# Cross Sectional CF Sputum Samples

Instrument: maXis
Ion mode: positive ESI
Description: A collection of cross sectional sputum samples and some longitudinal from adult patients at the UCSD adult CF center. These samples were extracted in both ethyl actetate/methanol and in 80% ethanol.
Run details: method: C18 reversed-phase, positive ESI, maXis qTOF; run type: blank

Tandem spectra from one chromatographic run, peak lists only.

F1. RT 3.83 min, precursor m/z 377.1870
90.923 = 0.122; 97.906 = 0.109; 107.014 = 0.168; 135.050 = 1.000; 149.041 = 0.208; 160.992 = 0.105; 161.075 = 0.102; 204.907 = 0.107; 209.096 = 0.549; 210.099 = 0.178; 220.977 = 0.097; 250.014 = 0.120; 279.076 = 0.181; 290.927 = 0.097

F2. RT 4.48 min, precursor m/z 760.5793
146.958 = 0.129; 164.034 = 0.120; 182.849 = 0.122; 184.020 = 0.108; 184.050 = 1.000; 185.053 = 0.232; 263.146 = 0.105; 326.125 = 0.131; 408.029 = 0.105; 430.492 = 0.122; 445.045 = 0.103; 548.748 = 0.135; 573.495 = 0.178; 757.553 = 0.178

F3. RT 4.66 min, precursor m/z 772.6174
86.058 = 0.103; 184.051 = 1.000; 185.051 = 0.193; 205.180 = 0.103; 220.923 = 0.100; 254.029 = 0.112; 257.041 = 0.116; 292.118 = 0.125; 339.280 = 0.114; 441.810 = 0.096; 465.699 = 0.107; 633.513 = 0.105; 709.523 = 0.109; 714.977 = 0.102

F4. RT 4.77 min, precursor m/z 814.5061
171.039 = 0.107; 179.009 = 0.134; 184.049 = 1.000; 188.132 = 0.109; 272.063 = 0.125; 283.987 = 0.163; 296.001 = 0.130; 510.081 = 0.123; 539.701 = 0.128; 650.949 = 0.107; 673.142 = 0.107; 731.055 = 0.115; 756.548 = 0.288; 814.500 = 0.158

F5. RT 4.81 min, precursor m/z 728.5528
125.115 = 0.177; 134.975 = 0.185; 153.989 = 0.158; 167.058 = 0.166; 184.049 = 1.000; 203.120 = 0.174; 215.105 = 0.196; 308.278 = 0.185; 337.091 = 0.226; 337.262 = 0.411; 339.274 = 0.161; 352.024 = 0.180; 355.854 = 0.223; 643.278 = 0.166

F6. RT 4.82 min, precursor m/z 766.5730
126.961 = 0.137; 134.984 = 0.130; 145.981 = 0.139; 157.995 = 0.154; 184.052 = 1.000; 185.051 = 0.132; 295.116 = 0.189; 324.028 = 0.132; 546.083 = 0.137; 577.527 = 0.130; 605.148 = 0.132; 625.518 = 0.137; 707.490 = 0.172; 766.563 = 0.245

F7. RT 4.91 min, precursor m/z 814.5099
112.067 = 0.141; 168.016 = 0.205; 184.024 = 0.148; 184.051 = 1.000; 185.051 = 0.203; 207.989 = 0.141; 570.920 = 0.141; 573.484 = 0.137; 697.469 = 0.211; 700.476 = 0.148; 756.549 = 0.483; 757.552 = 0.150; 810.630 = 0.133; 812.615 = 0.175

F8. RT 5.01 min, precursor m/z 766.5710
133.064 = 0.120; 146.954 = 0.116; 163.987 = 0.200; 184.050 = 1.000; 185.057 = 0.158; 194.983 = 0.126; 388.002 = 0.147; 413.978 = 0.128; 504.078 = 0.132; 523.976 = 0.124; 534.968 = 0.118; 546.269 = 0.143; 561.529 = 0.128; 578.508 = 0.128

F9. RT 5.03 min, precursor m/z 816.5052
128.127 = 0.108; 133.988 = 0.112; 157.021 = 0.133; 184.051 = 1.000; 186.059 = 0.164; 199.069 = 0.121; 264.247 = 0.114; 573.484 = 0.135; 574.502 = 0.110; 631.545 = 0.108; 698.479 = 0.135; 756.549 = 0.393; 757.563 = 0.227; 765.529 = 0.121

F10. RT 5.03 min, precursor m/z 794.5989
176.990 = 0.072; 184.050 = 1.000; 185.051 = 0.120; 194.981 = 0.073; 231.046 = 0.078; 242.090 = 0.064; 255.104 = 0.064; 265.227 = 0.064; 276.161 = 0.064; 339.280 = 0.083; 348.912 = 0.084; 349.198 = 0.065; 601.344 = 0.067; 782.545 = 0.101

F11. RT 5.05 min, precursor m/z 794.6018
101.025 = 0.157; 160.018 = 0.122; 184.051 = 1.000; 185.055 = 0.275; 255.066 = 0.120; 322.995 = 0.154; 335.920 = 0.122; 339.285 = 0.208; 347.195 = 0.124; 435.933 = 0.129; 605.546 = 0.206; 606.544 = 0.141; 756.599 = 0.183; 794.592 = 0.122

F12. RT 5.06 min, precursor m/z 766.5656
56.006 = 0.110; 93.013 = 0.093; 122.071 = 0.090; 165.036 = 0.085; 184.051 = 1.000; 186.060 = 0.081; 194.978 = 0.154; 279.247 = 0.114; 340.281 = 0.083; 583.519 = 0.127; 585.533 = 0.083; 707.504 = 0.167; 707.612 = 0.104; 708.485 = 0.182

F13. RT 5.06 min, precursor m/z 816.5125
86.073 = 0.157; 146.954 = 0.188; 168.051 = 0.153; 184.050 = 1.000; 184.082 = 0.139; 185.052 = 0.186; 186.057 = 0.217; 381.117 = 0.139; 551.488 = 0.141; 697.488 = 0.161; 756.539 = 0.660; 757.549 = 0.338; 758.541 = 0.155; 775.395 = 0.135

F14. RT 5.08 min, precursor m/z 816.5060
86.060 = 0.160; 152.004 = 0.124; 184.051 = 1.000; 185.058 = 0.137; 186.049 = 0.097; 207.981 = 0.087; 274.074 = 0.100; 279.242 = 0.095; 564.351 = 0.091; 627.528 = 0.100; 698.478 = 0.097; 698.536 = 0.096; 756.551 = 0.418; 757.553 = 0.202

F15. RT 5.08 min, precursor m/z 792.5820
184.050 = 1.000; 185.054 = 0.087; 205.018 = 0.089; 339.275 = 0.101; 446.998 = 0.097; 479.120 = 0.096; 548.297 = 0.105; 603.531 = 0.127; 605.546 = 0.148; 606.538 = 0.119; 607.551 = 0.101; 697.507 = 0.104; 733.516 = 0.116; 735.568 = 0.112

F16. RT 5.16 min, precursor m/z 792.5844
124.061 = 0.070; 168.015 = 0.070; 184.050 = 1.000; 185.056 = 0.098; 233.157 = 0.099; 267.245 = 0.094; 293.210 = 0.069; 293.980 = 0.069; 605.541 = 0.144; 653.533 = 0.118; 735.534 = 0.076; 757.569 = 0.079; 788.610 = 0.079; 789.624 = 0.114

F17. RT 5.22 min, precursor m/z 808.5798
120.936 = 0.107; 146.956 = 0.101; 184.050 = 1.000; 340.272 = 0.079; 354.307 = 0.086; 431.099 = 0.089; 443.248 = 0.079; 471.868 = 0.077; 625.512 = 0.132; 627.523 = 0.086; 747.485 = 0.102; 749.500 = 0.192; 764.479 = 0.082; 805.541 = 0.096

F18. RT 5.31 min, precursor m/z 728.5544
85.066 = 0.148; 184.049 = 1.000; 308.284 = 0.116; 337.260 = 0.542; 338.268 = 0.217; 339.273 = 0.252; 352.991 = 0.135; 362.259 = 0.186; 363.279 = 0.197; 364.277 = 0.188; 390.263 = 0.154; 392.278 = 0.262; 585.522 = 0.141; 586.520 = 0.144

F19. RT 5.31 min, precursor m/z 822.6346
176.987 = 0.104; 184.051 = 1.000; 194.979 = 0.098; 291.262 = 0.108; 387.332 = 0.096; 478.402 = 0.127; 584.889 = 0.106; 654.550 = 0.095; 707.495 = 0.101; 729.138 = 0.122; 756.548 = 0.189; 766.578 = 0.143; 818.536 = 0.127; 820.619 = 0.106

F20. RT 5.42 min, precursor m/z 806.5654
86.055 = 0.085; 92.979 = 0.089; 146.953 = 0.392; 159.091 = 0.106; 184.050 = 1.000; 207.979 = 0.095; 220.159 = 0.091; 420.320 = 0.085; 478.328 = 0.102; 602.520 = 0.095; 624.499 = 0.085; 749.514 = 0.125; 772.503 = 0.095; 806.561 = 0.122

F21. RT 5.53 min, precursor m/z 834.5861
86.060 = 0.139; 111.048 = 0.135; 146.953 = 0.497; 159.048 = 0.152; 184.050 = 1.000; 207.973 = 0.163; 282.996 = 0.282; 366.135 = 0.139; 439.135 = 0.187; 575.515 = 0.184; 576.505 = 0.228; 651.529 = 0.167; 756.559 = 0.141; 772.521 = 0.182

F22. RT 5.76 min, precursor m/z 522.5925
75.009 = 0.080; 83.048 = 0.097; 95.050 = 0.117; 99.082 = 0.111; 134.977 = 0.111; 184.047 = 0.107; 211.126 = 0.076; 268.256 = 0.091; 270.142 = 0.117; 309.053 = 0.140; 337.089 = 0.105; 430.319 = 0.117; 519.404 = 0.099; 522.593 = 1.000

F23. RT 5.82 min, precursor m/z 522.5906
176.039 = 0.086; 184.051 = 0.084; 208.032 = 0.089; 227.180 = 0.087; 249.898 = 0.098; 270.298 = 0.184; 339.275 = 0.105; 340.277 = 0.081; 341.283 = 0.076; 349.228 = 0.100; 478.311 = 0.066; 480.531 = 0.068; 507.512 = 0.086; 522.592 = 1.000

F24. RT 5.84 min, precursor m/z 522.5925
135.083 = 0.077; 176.990 = 0.084; 184.053 = 0.163; 227.182 = 0.098; 242.997 = 0.099; 243.267 = 0.110; 270.309 = 0.099; 271.310 = 0.091; 285.281 = 0.082; 382.216 = 0.094; 399.163 = 0.070; 436.112 = 0.106; 443.244 = 0.065; 522.595 = 1.000

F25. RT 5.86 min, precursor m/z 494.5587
170.982 = 0.106; 184.047 = 0.086; 196.923 = 0.069; 197.077 = 0.067; 203.166 = 0.078; 208.087 = 0.063; 211.945 = 0.080; 270.253 = 0.088; 270.304 = 0.081; 328.925 = 0.080; 342.102 = 0.063; 458.290 = 0.089; 491.377 = 0.066; 494.561 = 1.000

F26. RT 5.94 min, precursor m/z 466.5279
123.086 = 0.119; 184.047 = 0.072; 220.055 = 0.088; 235.995 = 0.092; 240.173 = 0.123; 242.960 = 0.078; 356.326 = 0.090; 367.292 = 0.080; 368.333 = 0.082; 390.912 = 0.094; 403.056 = 0.088; 434.937 = 0.078; 452.241 = 0.084; 466.530 = 1.000

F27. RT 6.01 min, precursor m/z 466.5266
131.051 = 0.067; 163.091 = 0.079; 177.077 = 0.053; 200.173 = 0.056; 240.250 = 0.073; 266.277 = 0.095; 295.297 = 0.076; 302.124 = 0.056; 312.309 = 0.047; 313.195 = 0.058; 426.866 = 0.105; 458.030 = 0.065; 462.911 = 0.056; 466.529 = 1.000

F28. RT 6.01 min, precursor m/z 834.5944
109.070 = 0.099; 146.954 = 0.116; 184.049 = 1.000; 207.976 = 0.101; 540.246 = 0.084; 575.479 = 0.094; 649.512 = 0.093; 650.518 = 0.098; 651.524 = 0.100; 698.478 = 0.085; 737.530 = 0.088; 773.496 = 0.116; 832.574 = 0.094; 834.601 = 0.151

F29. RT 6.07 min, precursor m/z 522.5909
85.063 = 0.027; 115.044 = 0.030; 185.057 = 0.033; 217.078 = 0.027; 267.282 = 0.040; 270.263 = 0.029; 270.296 = 0.062; 283.159 = 0.026; 421.400 = 0.028; 455.405 = 0.031; 476.768 = 0.028; 484.688 = 0.026; 520.714 = 0.038; 522.591 = 1.000

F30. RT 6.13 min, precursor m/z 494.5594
85.063 = 0.034; 173.099 = 0.026; 175.069 = 0.026; 186.162 = 0.031; 242.269 = 0.061; 256.920 = 0.033; 263.733 = 0.027; 270.306 = 0.040; 296.322 = 0.029; 304.007 = 0.026; 354.658 = 0.027; 477.250 = 0.027; 492.483 = 0.035; 494.559 = 1.000

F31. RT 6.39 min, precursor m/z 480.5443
97.030 = 0.092; 167.001 = 0.089; 193.108 = 0.090; 203.160 = 0.107; 228.214 = 0.095; 228.268 = 0.102; 229.152 = 0.075; 256.286 = 0.069; 273.202 = 0.069; 284.265 = 0.110; 322.181 = 0.096; 462.312 = 0.087; 464.507 = 0.068; 480.543 = 1.000

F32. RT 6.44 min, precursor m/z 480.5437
125.015 = 0.083; 133.060 = 0.069; 135.090 = 0.079; 167.086 = 0.066; 228.214 = 0.078; 229.247 = 0.069; 242.257 = 0.071; 256.284 = 0.056; 289.115 = 0.070; 322.260 = 0.076; 339.175 = 0.068; 339.259 = 0.096; 355.191 = 0.076; 480.544 = 1.000

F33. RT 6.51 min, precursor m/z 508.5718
88.041 = 0.089; 256.236 = 0.067; 256.283 = 0.061; 266.271 = 0.067; 270.302 = 0.077; 271.293 = 0.080; 283.151 = 0.082; 303.858 = 0.068; 313.325 = 0.068; 394.146 = 0.099; 402.430 = 0.084; 466.893 = 0.072; 506.558 = 0.068; 508.573 = 1.000

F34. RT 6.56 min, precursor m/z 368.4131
107.018 = 0.097; 119.004 = 0.077; 119.056 = 0.072; 129.038 = 0.094; 211.875 = 0.076; 217.163 = 0.067; 231.106 = 0.081; 268.960 = 0.084; 324.313 = 0.128; 368.415 = 1.000

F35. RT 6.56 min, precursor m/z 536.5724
85.061 = 0.095; 139.010 = 0.097; 270.305 = 0.102; 282.265 = 0.271; 283.261 = 0.158; 284.248 = 0.087; 284.281 = 0.095; 299.297 = 0.141; 329.177 = 0.112; 425.454 = 0.136; 492.152 = 0.095; 521.581 = 0.099; 533.277 = 0.089; 536.572 = 1.000

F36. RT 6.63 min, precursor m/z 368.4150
95.048 = 0.100; 109.066 = 0.096; 126.029 = 0.076; 148.093 = 0.085; 181.063 = 0.083; 234.205 = 0.110; 255.104 = 0.122; 281.119 = 0.100; 316.097 = 0.102; 324.315 = 0.071; 325.323 = 0.093; 368.414 = 1.000

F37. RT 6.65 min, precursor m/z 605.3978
133.034 = 0.135; 161.039 = 0.163; 166.039 = 0.143; 207.042 = 0.292; 225.058 = 0.689; 226.067 = 0.168; 247.040 = 0.137; 280.193 = 0.141; 433.241 = 0.309; 493.266 = 0.278; 545.380 = 0.294; 546.381 = 0.453; 602.442 = 0.194; 605.399 = 1.000

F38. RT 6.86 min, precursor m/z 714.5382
146.954 = 0.067; 148.990 = 0.059; 184.051 = 1.000; 235.077 = 0.095; 279.074 = 0.055; 293.267 = 0.079; 337.268 = 0.065; 338.273 = 0.081; 339.278 = 0.069; 482.389 = 0.055; 510.493 = 0.062; 655.464 = 0.119; 657.471 = 0.055; 714.533 = 0.181

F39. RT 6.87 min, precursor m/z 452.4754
102.951 = 0.100; 200.178 = 0.218; 201.182 = 0.108; 228.209 = 0.351; 244.108 = 0.081; 256.258 = 0.084; 258.277 = 0.082; 284.274 = 0.117; 306.167 = 0.089; 312.316 = 0.096; 410.176 = 0.093; 415.071 = 0.093; 450.502 = 0.079; 452.476 = 1.000

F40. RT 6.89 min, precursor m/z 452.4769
89.041 = 0.077; 102.059 = 0.087; 172.138 = 0.089; 198.206 = 0.071; 200.186 = 0.112; 202.195 = 0.085; 229.219 = 0.077; 256.247 = 0.201; 284.283 = 0.109; 386.691 = 0.072; 389.911 = 0.069; 393.330 = 0.081; 450.873 = 0.081; 452.475 = 1.000

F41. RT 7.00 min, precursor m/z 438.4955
112.891 = 0.044; 133.054 = 0.038; 186.195 = 0.036; 190.073 = 0.044; 193.158 = 0.042; 205.006 = 0.033; 214.240 = 0.035; 242.273 = 0.030; 270.289 = 0.033; 277.005 = 0.036; 322.838 = 0.034; 354.337 = 0.031; 400.781 = 0.027; 438.495 = 1.000

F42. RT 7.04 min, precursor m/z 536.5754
265.234 = 0.059; 270.302 = 0.109; 270.856 = 0.052; 271.311 = 0.057; 282.263 = 0.167; 284.274 = 0.100; 285.289 = 0.059; 299.296 = 0.102; 492.534 = 0.064; 502.283 = 0.057; 505.737 = 0.057; 520.586 = 0.067; 534.551 = 0.053; 536.577 = 1.000

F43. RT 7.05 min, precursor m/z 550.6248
113.090 = 0.132; 137.104 = 0.081; 163.086 = 0.106; 182.098 = 0.084; 183.148 = 0.103; 193.173 = 0.094; 270.305 = 0.151; 289.174 = 0.101; 390.352 = 0.099; 471.368 = 0.097; 504.513 = 0.090; 530.542 = 0.108; 534.542 = 0.083; 550.623 = 1.000

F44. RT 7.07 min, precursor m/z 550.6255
114.120 = 0.116; 123.084 = 0.134; 133.060 = 0.160; 219.151 = 0.105; 228.209 = 0.120; 256.252 = 0.091; 278.270 = 0.103; 284.279 = 0.114; 389.213 = 0.099; 465.512 = 0.105; 495.577 = 0.091; 528.775 = 0.101; 546.577 = 0.118; 550.624 = 1.000

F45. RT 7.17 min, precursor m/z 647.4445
124.988 = 0.097; 149.031 = 0.099; 166.070 = 0.101; 171.078 = 0.099; 213.054 = 0.157; 215.885 = 0.099; 262.234 = 0.111; 264.251 = 0.165; 280.254 = 0.094; 333.284 = 0.092; 479.255 = 0.107; 536.323 = 0.129; 549.304 = 0.119; 647.446 = 1.000

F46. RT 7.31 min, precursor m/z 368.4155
140.958 = 0.091; 205.041 = 0.107; 205.081 = 0.107; 214.092 = 0.113; 253.089 = 0.142; 268.244 = 0.109; 321.119 = 0.098; 324.355 = 0.116; 331.027 = 0.089; 349.188 = 0.151; 351.328 = 0.098; 357.386 = 0.120; 366.794 = 0.124; 368.415 = 1.000

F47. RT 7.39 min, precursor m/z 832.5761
86.060 = 0.174; 120.933 = 0.149; 146.954 = 0.329; 166.074 = 0.216; 184.051 = 1.000; 207.975 = 0.159; 649.520 = 0.171; 651.526 = 0.222; 709.512 = 0.200; 766.557 = 0.171; 768.583 = 0.405; 773.497 = 0.168; 775.519 = 0.276; 832.582 = 0.274

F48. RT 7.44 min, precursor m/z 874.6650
123.088 = 0.106; 146.960 = 0.121; 165.840 = 0.109; 184.050 = 1.000; 185.049 = 0.171; 213.097 = 0.147; 687.588 = 0.107; 808.576 = 0.127; 809.585 = 0.123; 810.586 = 0.129; 816.601 = 0.107; 870.657 = 0.137; 872.646 = 0.149; 874.675 = 0.174

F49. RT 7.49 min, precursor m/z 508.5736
85.068 = 0.104; 88.040 = 0.074; 111.080 = 0.066; 137.104 = 0.093; 256.248 = 0.126; 312.327 = 0.070; 313.150 = 0.071; 338.293 = 0.077; 391.141 = 0.079; 489.810 = 0.097; 501.271 = 0.067; 506.530 = 0.167; 506.559 = 0.099; 508.574 = 1.000

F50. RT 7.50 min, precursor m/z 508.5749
85.063 = 0.096; 95.052 = 0.132; 242.833 = 0.100; 254.235 = 0.098; 256.245 = 0.090; 261.945 = 0.121; 286.320 = 0.090; 339.779 = 0.111; 341.988 = 0.137; 407.274 = 0.107; 414.164 = 0.092; 506.561 = 0.207; 506.760 = 0.126; 508.576 = 1.000

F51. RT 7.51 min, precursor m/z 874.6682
183.980 = 0.075; 184.050 = 1.000; 261.906 = 0.071; 539.488 = 0.070; 577.501 = 0.086; 601.514 = 0.086; 623.486 = 0.073; 688.276 = 0.069; 756.547 = 0.090; 768.581 = 0.118; 808.571 = 0.099; 809.587 = 0.073; 811.566 = 0.094; 872.615 = 0.073

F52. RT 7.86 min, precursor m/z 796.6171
79.018 = 0.126; 132.959 = 0.099; 134.975 = 0.099; 181.949 = 0.109; 184.052 = 1.000; 211.187 = 0.109; 235.986 = 0.101; 263.124 = 0.106; 571.738 = 0.140; 595.645 = 0.095; 649.033 = 0.097; 742.560 = 0.107; 794.606 = 0.158; 796.622 = 0.120
